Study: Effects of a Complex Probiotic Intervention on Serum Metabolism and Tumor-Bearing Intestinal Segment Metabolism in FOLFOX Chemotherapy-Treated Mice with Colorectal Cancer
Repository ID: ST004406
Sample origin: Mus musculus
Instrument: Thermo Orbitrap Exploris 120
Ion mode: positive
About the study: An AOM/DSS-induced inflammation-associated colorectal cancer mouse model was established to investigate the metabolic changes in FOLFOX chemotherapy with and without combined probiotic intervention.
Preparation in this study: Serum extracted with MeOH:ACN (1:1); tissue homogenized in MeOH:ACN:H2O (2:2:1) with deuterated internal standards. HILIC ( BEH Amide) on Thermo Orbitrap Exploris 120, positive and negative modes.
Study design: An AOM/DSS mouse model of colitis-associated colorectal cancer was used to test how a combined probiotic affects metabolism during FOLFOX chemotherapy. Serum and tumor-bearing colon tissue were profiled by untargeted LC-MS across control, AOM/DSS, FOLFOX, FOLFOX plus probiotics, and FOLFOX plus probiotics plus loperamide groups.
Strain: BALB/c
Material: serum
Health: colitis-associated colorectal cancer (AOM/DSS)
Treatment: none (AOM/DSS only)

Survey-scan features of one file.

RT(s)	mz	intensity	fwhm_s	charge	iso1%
9	74.099	1.2e5	10	-	-
10	74.098	2.2e5	5	-	-
11	74.101	5.2e4	12	-	-
12	163.050	7.4e4	2	-	-
13	285.076	2.3e6	2	-	-
13	527.257	3.2e5	3	-	-
15	248.070	1.9e6	2	-	-
15	151.087	1.4e6	4	-	-
15	656.526	2.8e6	3	-	-
15	992.770	2.6e6	3	1	76
15	942.755	2.5e6	3	1	66
15	994.784	2.4e6	3	1	60
15	1012.773	2.1e6	2	-	-
15	618.477	2.0e6	3	1	37
15	812.655	2.0e6	3	-	-
15	892.739	1.2e6	3	-	-
15	706.539	1.2e6	5	-	-
15	868.739	1.2e6	3	1	76
15	844.740	9.7e5	3	-	-
16	337.274	2.8e6	3	-	-
16	339.290	2.7e6	3	-	-
16	244.191	2.6e6	3	-	-
16	383.367	2.6e6	3	-	-
16	986.758	2.4e6	3	1	65
16	383.331	2.2e6	3	-	-
16	1014.789	2.1e6	3	1	68
16	367.336	2.0e6	3	1	27
16	647.459	2.0e6	3	-	-
16	846.755	1.4e6	3	1	67
16	848.771	8.4e5	3	-	-
16	335.022	6.5e5	4	-	-
16	381.352	6.0e5	4	-	-
17	397.381	2.3e6	3	-	-
17	395.364	2.3e6	3	-	-
17	99.092	6.7e5	7	-	-
18	860.613	2.2e6	3	-	-
18	766.535	7.1e5	3	-	-
19	776.560	2.8e6	3	1	52
19	724.526	2.6e6	4	1	63
19	760.509	2.6e6	2	-	-
19	821.628	2.5e6	2	-	-
19	826.624	2.0e6	3	-	-
19	750.541	1.9e6	5	1	56
19	840.642	1.8e6	3	-	-
19	720.590	1.7e6	3	1	43
19	748.582	1.6e6	3	-	-
19	849.659	1.6e6	3	-	-
19	87.398	1.1e6	3	-	-
19	826.669	8.3e5	3	-	-
19	88.958	7.8e5	3	-	-
19	87.625	2.2e6	3	-	-
19	754.574	2.1e6	3	1	39
19	849.564	1.8e6	5	1	40
19	776.609	1.1e6	3	-	-
19	87.736	1.1e6	3	-	-
19	804.596	1.0e6	3	-	-
20	780.589	1.7e6	4	-	-
20	757.622	1.4e6	3	-	-
20	803.605	1.2e6	5	-	-
20	728.559	9.5e5	3	-	-
20	90.055	6.3e5	5	-	-
20	295.212	5.4e5	4	-	-
20	89.738	3.8e5	3	-	-
20	870.695	3.8e5	3	-	-
21	701.559	2.6e6	3	1	46
21	729.592	2.3e6	3	-	-
21	689.559	1.1e6	3	-	-
21	78.175	1.0e6	3	-	-
21	90.410	9.0e5	3	-	-
21	875.789	8.1e5	3	1	70
21	228.196	7.6e5	4	-	-
21	833.651	7.6e5	3	-	-
21	902.814	5.3e5	3	-	-
21	90.521	3.9e5	3	-	-
21	97.076	3.8e5	3	-	-
21	776.232	3.2e5	5	-	-
21	259.152	6.0e5	3	-	-
21	347.222	5.4e5	7	-	-
21	84.081	3.5e5	13	-	-
21	836.667	2.7e5	3	-	-
21	148.060	2.6e5	12	-	-
21	113.071	2.2e5	3	-	-
22	237.170	2.5e6	6	1	13
22	193.143	9.7e5	5	-	-
22	172.133	7.1e5	4	-	-
22	725.560	5.8e5	5	-	-
22	446.399	4.6e5	6	-	-
22	628.195	3.6e5	6	-	-
22	215.125	3.2e5	3	-	-
23	184.060	2.9e6	3	-	-
23	106.065	2.2e6	3	-	-
23	429.373	1.2e6	6	1	38
23	99.092	1.2e6	9	-	-
23	86.096	1.1e6	3	-	-
23	114.066	1.1e6	5	-	-
23	298.086	1.0e6	3	-	-
23	316.145	8.5e5	3	-	-
23	132.102	6.2e5	5	-	-
23	122.081	5.9e5	13	-	-
23	90.091	5.8e5	13	-	-
23	116.071	5.0e5	7	-	-
23	99.055	3.8e5	12	-	-
23	702.214	3.7e5	4	-	-
23	684.203	3.4e5	12	-	-
23	611.185	2.6e5	11	-	-
23	554.176	2.6e5	3	-	-
23	84.044	2.1e5	4	-	-
23	600.468	2.1e5	3	-	-
23	179.128	2.0e6	3	-	-
23	255.065	1.8e6	3	-	-
23	281.196	1.4e6	3	-	-
23	157.076	1.1e6	4	-	-
23	137.071	9.8e5	3	-	-
23	199.108	9.2e5	3	-	-
23	245.136	8.3e5	3	-	-
23	148.039	6.5e5	5	-	-
23	298.222	4.5e5	4	-	-
23	614.484	4.4e5	5	-	-
23	628.499	4.1e5	10	-	-
23	526.432	4.1e5	10	-	-
23	570.458	4.0e5	11	-	-
23	658.510	3.5e5	9	-	-
23	132.044	3.4e5	4	-	-
23	147.055	3.4e5	3	-	-
23	540.446	3.1e5	10	-	-
23	584.473	3.1e5	9	-	-
23	314.129	2.9e5	8	-	-
23	288.253	2.9e5	3	-	-
23	482.405	2.7e5	11	-	-
23	496.421	2.4e5	9	-	-
23	438.379	2.3e5	5	-	-
23	556.442	2.1e5	3	-	-
23	644.495	1.9e5	3	-	-
23	371.101	1.4e5	3	-	-
24	172.063	2.9e6	3	-	-
24	321.243	1.9e6	3	-	-
24	88.076	1.6e6	11	-	-
24	114.091	1.3e6	3	-	-
24	146.060	1.3e6	4	-	-
24	187.144	1.3e6	3	-	-
24	219.076	1.2e6	3	-	-
24	189.148	1.1e6	3	-	-
24	174.068	8.4e5	3	-	-
24	155.060	7.8e5	4	-	-
24	103.075	7.0e5	3	-	-
24	159.092	5.4e5	5	-	-
24	189.066	5.1e5	5	-	-
24	329.140	4.7e5	9	-	-
24	186.066	4.3e5	9	-	-
24	187.087	2.0e5	6	-	-
24	102.055	1.9e5	8	-	-
25	327.232	2.4e6	3	-	-
25	277.216	1.9e6	3	-	-
25	740.524	1.9e6	5	1	46
25	295.227	1.9e6	3	-	-
25	317.211	1.5e6	3	-	-
25	220.108	1.2e6	5	-	-
25	885.549	1.1e6	3	-	-
25	267.180	1.0e6	2	-	-
25	172.087	8.2e5	10	-	-
25	742.536	7.3e5	4	-	-
25	125.071	6.3e5	4	-	-
25	212.164	4.1e5	3	-	-
25	149.071	3.5e5	8	-	-
25	332.139	2.5e5	3	-	-
25	627.535	2.3e6	3	-	-
25	221.092	2.0e6	5	1	11
25	165.112	1.4e6	2	-	-
25	213.102	1.4e6	2	-	-
25	359.151	1.0e6	3	-	-
25	279.232	1.0e6	9	-	-
25	923.506	6.8e5	3	-	-
25	900.559	5.7e5	3	-	-
25	884.565	4.8e5	6	-	-
25	185.071	4.1e5	7	-	-
25	918.570	2.3e5	6	-	-
26	783.647	2.8e6	4	-	-
26	207.076	1.6e6	3	-	-
26	354.264	1.4e6	3	-	-
26	792.552	1.4e6	3	1	66
26	233.092	1.4e6	8	-	-
26	826.620	8.1e5	4	-	-
26	833.657	6.4e5	5	-	-
26	325.145	6.1e5	3	-	-
26	237.149	4.1e5	8	-	-
26	176.071	2.2e5	7	-	-
27	805.626	2.6e6	8	-	-
27	263.164	9.3e5	2	-	-
27	745.558	8.6e5	5	-	-
27	990.704	8.4e5	2	-	-
27	145.076	5.5e5	4	-	-
27	801.677	5.2e5	7	-	-
27	652.412	2.1e5	3	-	-
27	731.608	2.7e6	8	1	42
27	785.654	2.7e6	8	1	58
27	217.105	2.1e6	3	-	-
27	89.060	1.3e6	3	-	-
27	689.559	1.2e6	8	1	49
27	240.181	1.1e6	5	-	-
27	256.175	1.0e6	4	-	-
27	168.123	7.9e5	3	-	-
27	170.071	6.3e5	8	-	-
27	133.086	6.3e5	3	-	-
27	786.525	5.8e5	6	-	-
27	193.122	4.9e5	4	-	-
27	90.186	3.5e5	7	-	-
27	727.575	2.5e5	5	-	-
27	89.738	1.9e5	3	-	-
27	307.108	1.9e5	7	-	-
28	239.149	2.8e6	3	1	14
28	321.131	1.8e6	3	-	-
28	729.593	1.1e6	8	1	68
28	337.105	1.1e6	3	-	-
28	173.079	9.1e5	6	-	-
28	305.157	8.9e5	3	-	-
28	331.155	8.4e5	3	-	-
28	757.624	8.0e5	7	-	-
28	284.207	7.1e5	5	-	-
28	261.131	5.8e5	3	-	-
28	118.086	4.4e5	11	-	-
28	756.594	4.3e5	5	-	-
28	675.544	1.8e5	7	-	-
28	174.128	1.6e5	7	-	-
29	701.559	2.3e6	8	1	45
29	299.149	2.1e6	3	-	-
29	165.076	1.2e6	3	-	-
29	280.263	1.2e6	3	-	-
29	78.175	9.3e5	8	-	-
29	328.233	7.7e5	3	-	-
29	398.290	7.2e5	3	-	-
29	135.080	6.9e5	2	-	-
29	337.236	6.7e5	6	-	-
29	90.410	6.4e5	7	-	-
29	306.264	6.2e5	3	-	-
29	451.165	4.2e5	4	-	-
29	90.521	3.2e5	6	-	-
29	297.242	3.0e5	3	-	-
29	836.668	2.7e5	3	-	-
29	575.467	2.5e5	3	-	-
29	158.012	2.4e5	7	-	-
29	799.670	2.2e6	8	1	54
29	494.405	2.0e6	3	-	-
29	365.157	9.9e5	3	-	-
29	372.259	8.4e5	3	-	-
29	349.183	7.9e5	3	-	-
29	335.221	4.9e5	7	-	-
29	885.557	2.6e5	3	-	-
29	823.603	2.1e5	4	-	-
30	185.128	1.7e6	3	-	-
30	111.055	9.8e5	8	-	-
30	719.584	8.3e5	3	-	-
30	730.580	6.5e5	5	-	-
30	577.483	4.3e5	3	-	-
30	348.311	4.3e5	3	-	-
30	140.118	3.3e5	6	-	-
30	760.675	3.3e5	5	-	-
30	561.488	2.7e5	3	-	-
30	113.071	2.3e5	4	-	-
31	716.566	2.8e6	3	1	41
31	84.510	2.7e6	9	-	-
31	89.618	1.8e6	9	-	-
31	130.086	1.1e6	4	-	-
31	409.183	1.0e6	4	-	-
31	792.552	1.0e6	3	1	58
31	538.431	8.9e5	3	-	-
31	251.128	6.7e5	3	-	-
31	393.209	6.4e5	3	-	-
31	140.002	6.1e5	7	-	-
31	416.285	4.9e5	3	-	-
31	714.551	4.0e5	4	-	-
31	177.066	3.7e5	9	-	-
31	130.159	3.3e5	7	-	-
31	759.483	3.0e5	5	-	-
31	135.044	3.0e5	7	-	-
31	81.619	2.6e5	6	-	-
31	721.594	2.5e5	3	-	-
31	120.066	1.9e5	6	-	-
31	900.684	2.4e6	3	1	65
31	92.733	1.2e6	5	-	-
31	437.236	8.1e5	3	-	-
31	415.254	7.4e5	3	-	-
31	108.056	5.2e5	9	-	-
31	181.028	4.8e5	11	-	-
31	760.510	3.5e5	5	-	-
31	165.051	2.2e5	7	-	-
32	92.845	2.7e6	3	-	-
32	844.620	2.4e6	3	-	-
32	892.680	1.9e6	3	-	-
32	90.957	1.9e6	3	-	-
32	86.060	1.6e6	5	-	-
32	92.509	1.5e6	3	-	-
32	145.097	1.4e6	3	-	-
32	880.718	1.4e6	2	-	-
32	453.210	1.0e6	3	-	-
32	840.588	8.0e5	3	-	-
33	88.290	1.9e6	3	-	-
33	87.842	1.9e6	3	-	-
33	497.236	1.5e6	3	-	-
33	870.693	1.4e6	3	-	-
33	153.066	1.2e6	3	-	-
33	85.175	2.7e6	3	-	-
33	764.559	2.0e6	3	-	-
33	91.624	1.6e6	3	-	-
33	88.513	7.7e5	2	-	-
34	818.563	2.0e6	3	-	-
34	819.569	1.7e6	3	-	-
34	762.542	1.4e6	3	1	75
34	842.663	1.3e6	3	-	-
34	808.079	1.3e6	3	-	-
34	85.399	1.3e6	3	-	-
34	202.652	1.2e6	3	-	-
34	801.657	1.1e6	4	-	-
35	90.403	2.4e6	3	-	-
35	195.644	1.1e6	3	-	-
35	87.625	2.7e6	5	-	-
35	304.300	2.5e6	3	-	-
35	87.736	2.0e6	4	-	-
35	88.958	1.4e6	5	-	-
35	775.643	9.3e5	4	-	-
36	828.613	2.3e6	5	-	-
36	87.398	2.1e6	5	-	-
36	85.955	1.5e6	4	-	-
36	302.305	1.3e6	6	-	-
36	196.652	7.4e5	4	-	-
36	82.957	6.0e5	5	-	-
37	726.539	2.8e6	5	1	38
37	189.645	2.0e6	4	-	-
37	759.120	2.0e6	3	-	-
37	777.611	1.4e6	3	-	-
37	755.543	9.9e5	4	-	-
37	193.098	8.9e5	3	-	-
37	86.840	8.4e5	5	-	-
37	565.361	8.1e5	9	-	-
37	776.617	2.4e6	3	-	-
37	728.561	2.4e6	6	1	54
37	771.064	1.9e6	4	-	-
37	86.728	1.9e6	3	-	-
37	784.078	1.7e6	3	-	-
37	764.524	1.4e6	5	-	-
37	189.767	1.4e6	3	-	-
37	716.557	1.3e6	3	-	-
37	81.395	1.3e6	3	-	-
37	190.019	8.8e5	3	-	-
37	190.147	8.7e5	3	-	-
37	88.503	8.6e5	3	-	-
37	757.593	7.1e5	4	-	-
37	189.894	7.1e5	3	-	-
38	700.526	2.3e6	6	1	59
38	702.539	1.8e6	5	-	-
38	766.534	1.5e6	5	-	-
38	608.387	1.3e6	8	-	-
38	754.539	1.2e6	4	-	-
38	82.729	1.0e6	3	-	-
38	758.068	9.8e5	3	-	-
38	81.842	8.5e5	3	-	-
39	742.536	1.8e6	4	-	-
39	1149.850	8.2e5	3	-	-
39	778.047	7.4e5	3	-	-
39	718.537	2.3e6	5	1	50
39	398.762	1.0e6	4	-	-
39	168.065	8.6e5	5	-	-
39	150.055	6.1e5	9	-	-
39	541.260	3.9e5	3	-	-
40	529.530	1.6e6	3	-	-
40	266.186	1.4e6	4	-	-
40	840.654	5.6e5	5	-	-
40	270.316	4.9e5	3	-	-
40	794.606	4.1e5	5	-	-
41	150.058	1.8e6	5	-	-
41	826.597	1.5e6	4	1	54
41	573.555	1.2e6	3	-	-
41	772.528	8.9e5	6	1	65
41	823.603	7.5e5	5	-	-
41	617.584	6.0e5	3	1	52
41	701.561	5.1e5	5	-	-
41	828.554	4.6e5	12	1	49
41	309.109	4.4e5	4	-	-
41	689.560	4.1e5	3	-	-
41	1175.365	2.6e5	3	-	-
41	327.201	1.8e5	41	-	-
41	86.060	2.6e6	4	-	-
41	836.548	1.3e6	3	1	51
41	842.624	1.1e6	6	1	48
41	780.587	8.4e5	7	-	-
41	99.092	8.0e5	21	-	-
41	838.558	7.4e5	3	-	-
41	83.060	7.4e5	42	-	-
41	866.624	6.5e5	5	1	58
41	848.558	6.4e5	10	-	-
41	99.055	5.7e5	23	-	-
41	864.573	5.5e5	3	-	-
41	429.373	5.2e5	6	-	-
41	830.567	4.4e5	7	-	-
41	401.262	4.1e5	6	-	-
41	868.640	3.7e5	3	-	-
41	521.337	2.7e5	7	-	-
41	159.008	2.3e5	5	-	-
41	801.581	2.0e5	7	-	-
41	78.175	2.0e5	7	-	-
42	274.274	9.5e5	5	1	20
